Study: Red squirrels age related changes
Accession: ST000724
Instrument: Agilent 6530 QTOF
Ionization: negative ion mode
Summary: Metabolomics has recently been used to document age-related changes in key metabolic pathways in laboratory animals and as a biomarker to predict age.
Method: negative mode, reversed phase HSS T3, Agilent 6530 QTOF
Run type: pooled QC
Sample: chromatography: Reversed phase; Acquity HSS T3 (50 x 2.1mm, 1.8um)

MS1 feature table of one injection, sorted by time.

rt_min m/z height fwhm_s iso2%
25.45 636.559 6.9e3 4 11
25.45 756.556 3.6e3 4 19
25.45 948.593 3.5e3 6 23
25.45 870.585 3.4e3 5 -
25.46 838.596 7.2e3 5 -
25.46 626.530 2.0e3 5 42
25.47 661.506 5.5e3 6 11
25.47 859.614 3.9e3 8 -
25.47 764.560 1.3e3 8 -
25.48 651.477 6.0e3 6 39
25.49 850.473 2.6e3 5 27
25.50 942.555 3.3e3 13 35
25.51 818.535 6.4e3 6 -
25.51 928.543 1.3e3 16 -
25.52 612.558 2.1e3 5 -
25.53 936.591 2.6e3 5 -
25.53 860.587 1.3e3 6 -
25.54 864.610 3.5e3 6 -
25.54 874.578 2.8e3 6 -
25.54 814.598 2.7e3 6 -
25.57 487.305 1.3e3 40 -
25.57 796.555 2.3e3 4 -
25.58 742.530 8.8e3 5 20
25.58 339.200 7.3e3 71 -
25.58 826.477 1.9e3 3 -
25.59 794.534 6.2e3 5 -
25.59 834.579 4.8e3 5 -
25.59 980.576 2.0e3 7 -
25.59 862.524 1.6e3 4 -
25.59 756.556 1.6e3 6 -
25.59 784.501 1.3e3 4 53
25.60 912.592 6.5e3 6 -
25.60 836.589 2.2e3 7 -
25.60 930.547 2.1e3 6 -
25.61 906.609 1.5e3 5 -
25.61 155.865 1.3e3 10 -
25.62 902.563 2.0e3 4 50
25.62 121.905 1.8e3 13 -
25.62 340.203 1.7e3 74 -
25.62 866.627 1.5e3 6 -
